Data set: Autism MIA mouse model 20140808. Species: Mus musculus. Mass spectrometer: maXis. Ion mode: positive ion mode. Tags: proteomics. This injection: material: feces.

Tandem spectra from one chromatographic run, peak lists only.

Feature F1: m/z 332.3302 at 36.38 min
97.0973 : 23%;
148.8794 : 25%;
165.0902 : 35%;
182.0984 : 33%;
192.1093 : 25%;
215.2157 : 40%;
228.1910 : 21%;
239.2401 : 33%;
266.2165 : 25%;
267.0802 : 25%;
279.2224 : 23%;
286.2065 : 24%;
290.2744 : 32%;
291.1931 : 26%;
294.2788 : 23%;
312.2976 : 21%;
330.2391 : 29%;
332.3279 : 100%

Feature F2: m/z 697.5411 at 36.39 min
108.0673 : 31%;
178.0268 : 35%;
184.0759 : 45%;
188.1503 : 34%;
203.0931 : 35%;
299.2560 : 32%;
321.2404 : 31%;
335.8398 : 39%;
365.2592 : 29%;
397.3868 : 29%;
482.3275 : 34%;
540.5447 : 41%;
622.4854 : 30%;
679.4082 : 31%;
682.5630 : 29%;
694.5585 : 44%;
695.4944 : 44%;
697.5438 : 100%

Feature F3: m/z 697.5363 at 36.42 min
165.8651 : 28%;
204.0944 : 25%;
224.1300 : 24%;
248.1073 : 34%;
291.2403 : 24%;
303.1586 : 35%;
311.2159 : 31%;
351.2327 : 37%;
397.2476 : 24%;
419.2402 : 25%;
477.2962 : 24%;
550.0272 : 25%;
561.4828 : 32%;
695.3297 : 28%;
695.4633 : 32%;
695.5068 : 45%;
695.5618 : 40%;
697.5312 : 100%

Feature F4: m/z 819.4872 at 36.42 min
147.1134 : 18%;
163.1465 : 16%;
164.0111 : 17%;
184.0715 : 47%;
236.1436 : 20%;
259.2097 : 16%;
277.1294 : 21%;
300.0989 : 16%;
361.0498 : 17%;
361.1283 : 19%;
421.2383 : 100%;
422.2360 : 60%;
422.3067 : 16%;
801.9502 : 17%;
806.5403 : 16%;
815.4306 : 16%;
817.6580 : 18%;
817.7046 : 20%

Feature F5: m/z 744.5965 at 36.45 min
174.0876 : 25%;
177.1654 : 27%;
184.0736 : 74%;
235.1150 : 26%;
235.1577 : 28%;
247.1311 : 25%;
318.2108 : 25%;
321.1367 : 35%;
322.1531 : 25%;
328.2200 : 26%;
331.2023 : 25%;
350.3315 : 26%;
351.2695 : 27%;
365.1335 : 26%;
396.2378 : 24%;
421.2287 : 100%;
742.5869 : 25%;
744.5957 : 36%

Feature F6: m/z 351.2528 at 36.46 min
98.9794 : 16%;
99.0665 : 18%;
125.0028 : 35%;
153.0201 : 17%;
166.0659 : 16%;
184.0694 : 37%;
237.1592 : 20%;
240.1388 : 16%;
263.1561 : 15%;
290.2098 : 17%;
295.2830 : 16%;
297.1989 : 17%;
313.3067 : 16%;
329.1863 : 19%;
331.2893 : 20%;
340.1239 : 15%;
349.1770 : 22%;
349.2378 : 100%

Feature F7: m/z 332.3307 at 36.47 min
52.0371 : 40%;
121.0091 : 37%;
121.0944 : 30%;
135.1146 : 37%;
138.0916 : 29%;
139.1146 : 32%;
151.0807 : 40%;
191.1623 : 29%;
198.1223 : 29%;
220.2179 : 42%;
235.1700 : 37%;
237.2219 : 62%;
244.2141 : 38%;
290.1624 : 33%;
312.2527 : 68%;
313.1061 : 40%;
330.2225 : 30%;
330.2558 : 100%

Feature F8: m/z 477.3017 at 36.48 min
129.0545 : 46%;
142.9898 : 52%;
145.0994 : 46%;
150.0974 : 46%;
165.0914 : 52%;
220.1323 : 55%;
285.2438 : 58%;
308.3011 : 100%;
327.2194 : 51%;
336.3062 : 51%;
404.2736 : 65%;
443.3520 : 60%;
453.8596 : 48%;
457.3484 : 47%;
460.3512 : 48%;
461.3073 : 64%;
474.8019 : 52%;
475.3932 : 52%

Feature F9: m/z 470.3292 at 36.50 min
170.1020 : 40%;
175.9738 : 40%;
193.1607 : 48%;
207.1683 : 49%;
267.0865 : 39%;
290.1374 : 100%;
291.1478 : 58%;
299.1423 : 46%;
334.2164 : 46%;
346.2423 : 43%;
358.1872 : 61%;
400.2610 : 48%;
453.3684 : 43%;
467.2483 : 43%;
467.2812 : 43%;
467.7959 : 39%;
468.3261 : 60%;
470.3232 : 83%

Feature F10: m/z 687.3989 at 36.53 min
87.9538 : 31%;
109.1115 : 29%;
209.0846 : 35%;
213.1757 : 29%;
272.0620 : 29%;
281.2394 : 33%;
314.2755 : 26%;
353.2758 : 28%;
454.8728 : 29%;
473.2869 : 25%;
527.7480 : 31%;
547.4659 : 39%;
549.4450 : 27%;
648.4082 : 30%;
683.8987 : 30%;
684.3226 : 26%;
685.5093 : 26%;
687.3965 : 100%

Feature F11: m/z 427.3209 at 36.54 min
125.0983 : 8%;
137.1049 : 8%;
161.1291 : 9%;
163.9704 : 10%;
175.1044 : 13%;
191.1054 : 9%;
202.1317 : 10%;
203.1581 : 8%;
205.1554 : 10%;
215.1805 : 8%;
253.2293 : 8%;
384.2542 : 8%;
385.9901 : 8%;
410.3289 : 10%;
413.1452 : 8%;
425.2718 : 9%;
425.2986 : 11%;
427.3197 : 100%

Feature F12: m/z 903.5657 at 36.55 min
228.0616 : 73%;
241.1937 : 67%;
316.9670 : 65%;
349.1898 : 68%;
364.1880 : 76%;
427.2969 : 65%;
459.3319 : 65%;
475.2524 : 74%;
515.3372 : 67%;
524.3271 : 85%;
555.2767 : 65%;
594.8528 : 64%;
789.5430 : 68%;
819.5241 : 70%;
836.4772 : 64%;
855.5571 : 71%;
859.2018 : 64%;
901.6556 : 100%

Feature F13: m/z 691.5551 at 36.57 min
138.0985 : 79%;
143.0896 : 62%;
204.1001 : 59%;
221.1512 : 59%;
222.1252 : 70%;
289.1910 : 57%;
311.2019 : 55%;
341.0779 : 55%;
371.3147 : 76%;
383.2020 : 70%;
385.1585 : 61%;
472.4520 : 56%;
487.2304 : 60%;
520.3780 : 60%;
549.4878 : 75%;
552.5107 : 84%;
689.3945 : 83%;
689.4333 : 100%

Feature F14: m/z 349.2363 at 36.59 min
139.8779 : 34%;
175.1571 : 34%;
179.1401 : 31%;
180.0968 : 38%;
184.0737 : 54%;
194.1209 : 28%;
196.1374 : 41%;
204.0974 : 28%;
219.1304 : 31%;
264.2617 : 34%;
274.0531 : 30%;
318.2891 : 30%;
327.9465 : 30%;
343.7900 : 37%;
345.8022 : 38%;
347.1495 : 35%;
347.2095 : 36%;
349.2355 : 100%

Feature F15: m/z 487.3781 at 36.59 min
95.0838 : 33%;
175.1098 : 34%;
226.9551 : 41%;
240.9160 : 40%;
271.2001 : 36%;
308.9123 : 37%;
309.2234 : 38%;
348.2136 : 38%;
409.3148 : 32%;
467.3122 : 53%;
468.3100 : 32%;
470.2588 : 32%;
471.3465 : 39%;
472.4566 : 36%;
485.1306 : 36%;
485.2908 : 40%;
485.7881 : 59%;
487.3732 : 100%

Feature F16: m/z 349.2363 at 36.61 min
75.9327 : 12%;
103.0663 : 12%;
149.1342 : 17%;
151.0954 : 18%;
184.0686 : 14%;
211.0066 : 14%;
213.0130 : 13%;
217.1891 : 12%;
264.1278 : 12%;
294.2104 : 20%;
295.2379 : 12%;
305.0729 : 16%;
318.1010 : 15%;
331.3291 : 13%;
347.1086 : 12%;
347.2179 : 18%;
347.2456 : 19%;
349.2357 : 100%

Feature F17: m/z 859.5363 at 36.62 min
173.2046 : 25%;
207.9968 : 73%;
267.0378 : 27%;
270.0551 : 24%;
278.0737 : 23%;
332.2309 : 26%;
362.2971 : 24%;
375.2757 : 23%;
388.2045 : 29%;
427.2937 : 23%;
511.2604 : 29%;
616.4077 : 23%;
624.6896 : 23%;
680.6315 : 23%;
724.5323 : 25%;
843.5258 : 27%;
857.5615 : 26%;
859.5336 : 100%

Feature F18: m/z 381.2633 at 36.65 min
95.0837 : 44%;
145.1041 : 42%;
175.1385 : 42%;
185.1077 : 37%;
190.0942 : 41%;
230.1503 : 39%;
258.1544 : 49%;
268.1678 : 43%;
276.2000 : 39%;
282.1536 : 57%;
298.2692 : 50%;
321.6571 : 41%;
328.1839 : 42%;
345.1921 : 39%;
379.2310 : 39%;
379.2783 : 54%;
379.3142 : 65%;
381.2590 : 100%

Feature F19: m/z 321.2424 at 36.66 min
121.1139 : 29%;
161.1259 : 18%;
173.1364 : 24%;
178.1856 : 3%;
214.1635 : 24%;
218.0658 : 16%;
233.0673 : 23%;
239.0889 : 21%;
251.1135 : 34%;
263.1621 : 27%;
269.0427 : 16%;
280.2827 : 14%;
303.1479 : 22%;
304.2152 : 20%;
318.8066 : 9%;
319.2224 : 19%;
321.2382 : 100%

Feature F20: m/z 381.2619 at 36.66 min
121.1008 : 70%;
133.0995 : 62%;
146.1045 : 84%;
149.0563 : 70%;
187.1611 : 64%;
226.1735 : 94%;
263.2025 : 62%;
268.1733 : 73%;
282.0966 : 64%;
291.8920 : 81%;
294.1827 : 88%;
325.9971 : 64%;
334.1069 : 62%;
343.2034 : 64%;
359.2185 : 62%;
362.1961 : 100%;
373.7437 : 69%;
379.2374 : 70%

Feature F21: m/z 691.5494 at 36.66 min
158.9651 : 25%;
169.0944 : 23%;
184.0736 : 33%;
199.1786 : 25%;
216.1439 : 24%;
246.1535 : 25%;
353.3186 : 26%;
355.2646 : 36%;
355.3848 : 23%;
376.9874 : 28%;
503.3996 : 23%;
548.4716 : 35%;
603.9019 : 23%;
688.3814 : 49%;
689.4060 : 53%;
689.4449 : 34%;
689.5183 : 34%;
691.5492 : 100%

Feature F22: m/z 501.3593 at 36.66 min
123.1179 : 21%;
130.0637 : 17%;
137.0559 : 21%;
139.0417 : 21%;
146.0997 : 25%;
148.0675 : 17%;
153.0943 : 17%;
167.0090 : 17%;
177.0805 : 18%;
195.0073 : 20%;
226.9464 : 21%;
335.1362 : 21%;
381.4092 : 17%;
413.1043 : 17%;
423.3925 : 18%;
456.2767 : 18%;
499.3355 : 100%;
501.3551 : 80%

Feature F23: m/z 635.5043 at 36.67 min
95.0856 : 34%;
137.1350 : 40%;
151.1123 : 35%;
183.1137 : 36%;
199.1449 : 41%;
203.2174 : 35%;
226.0709 : 35%;
227.0955 : 36%;
267.1553 : 40%;
305.6875 : 40%;
336.1344 : 36%;
387.2838 : 38%;
496.4399 : 51%;
632.4507 : 47%;
633.3654 : 55%;
633.4212 : 52%;
633.4611 : 42%;
635.5112 : 100%

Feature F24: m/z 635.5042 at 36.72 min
87.9333 : 25%;
145.1092 : 22%;
158.9630 : 22%;
184.0719 : 44%;
207.1629 : 24%;
215.1838 : 25%;
245.1538 : 22%;
305.3061 : 23%;
320.2293 : 24%;
335.1302 : 100%;
335.1700 : 29%;
336.1285 : 43%;
337.3285 : 29%;
355.2630 : 37%;
429.1783 : 26%;
430.9073 : 24%;
495.4499 : 24%;
600.9462 : 28%

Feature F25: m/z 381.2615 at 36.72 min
120.0880 : 17%;
141.9528 : 20%;
175.1047 : 19%;
209.1308 : 18%;
213.1527 : 17%;
257.2292 : 18%;
268.1539 : 18%;
308.3258 : 19%;
320.2329 : 16%;
323.1180 : 18%;
323.1859 : 17%;
363.3354 : 17%;
367.2155 : 19%;
379.1730 : 16%;
379.2417 : 37%;
379.2870 : 23%;
379.3705 : 19%;
381.2624 : 100%

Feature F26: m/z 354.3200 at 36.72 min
113.0853 : 36%;
117.9793 : 41%;
151.0540 : 42%;
165.1645 : 50%;
176.8615 : 37%;
217.1250 : 47%;
229.8432 : 51%;
239.2353 : 47%;
262.2283 : 44%;
295.2945 : 56%;
309.0909 : 38%;
313.2924 : 47%;
318.1653 : 47%;
331.3025 : 100%;
333.3087 : 40%;
343.2708 : 44%;
351.2542 : 46%;
352.2479 : 54%

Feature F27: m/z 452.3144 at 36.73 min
95.0858 : 13%;
144.0786 : 17%;
148.0509 : 18%;
149.1538 : 13%;
180.0969 : 16%;
183.1033 : 14%;
280.2965 : 51%;
298.3087 : 14%;
349.9897 : 18%;
362.2822 : 16%;
381.2975 : 20%;
386.1664 : 16%;
408.3381 : 13%;
410.7283 : 17%;
418.2864 : 13%;
434.2987 : 19%;
437.3502 : 14%;
452.3143 : 100%

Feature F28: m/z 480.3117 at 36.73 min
129.0546 : 36%;
135.1158 : 38%;
140.0050 : 35%;
156.1426 : 36%;
203.1687 : 42%;
204.9592 : 35%;
295.2997 : 36%;
308.3008 : 45%;
309.3040 : 41%;
339.2857 : 85%;
340.3003 : 43%;
341.3051 : 100%;
391.1959 : 36%;
453.8854 : 42%;
462.2748 : 40%;
474.2912 : 42%;
477.3206 : 48%;
478.4504 : 58%

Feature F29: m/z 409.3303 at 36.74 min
123.0424 : 42%;
137.1353 : 34%;
147.1209 : 35%;
148.0605 : 40%;
149.0639 : 35%;
199.1510 : 43%;
205.1556 : 34%;
217.9548 : 32%;
221.1633 : 33%;
264.2671 : 46%;
264.2897 : 40%;
268.9423 : 57%;
339.1934 : 40%;
375.3068 : 41%;
391.3168 : 100%;
392.3437 : 54%;
407.2941 : 71%;
409.3279 : 100%

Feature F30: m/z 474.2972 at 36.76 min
119.0832 : 65%;
163.1516 : 64%;
165.1667 : 73%;
235.1790 : 65%;
237.0765 : 58%;
277.1394 : 79%;
308.2973 : 68%;
359.0343 : 58%;
396.2061 : 58%;
409.2703 : 69%;
420.3707 : 71%;
422.3012 : 58%;
425.3427 : 100%;
429.7090 : 75%;
431.2552 : 91%;
444.2944 : 65%;
451.2157 : 66%;
472.3187 : 82%
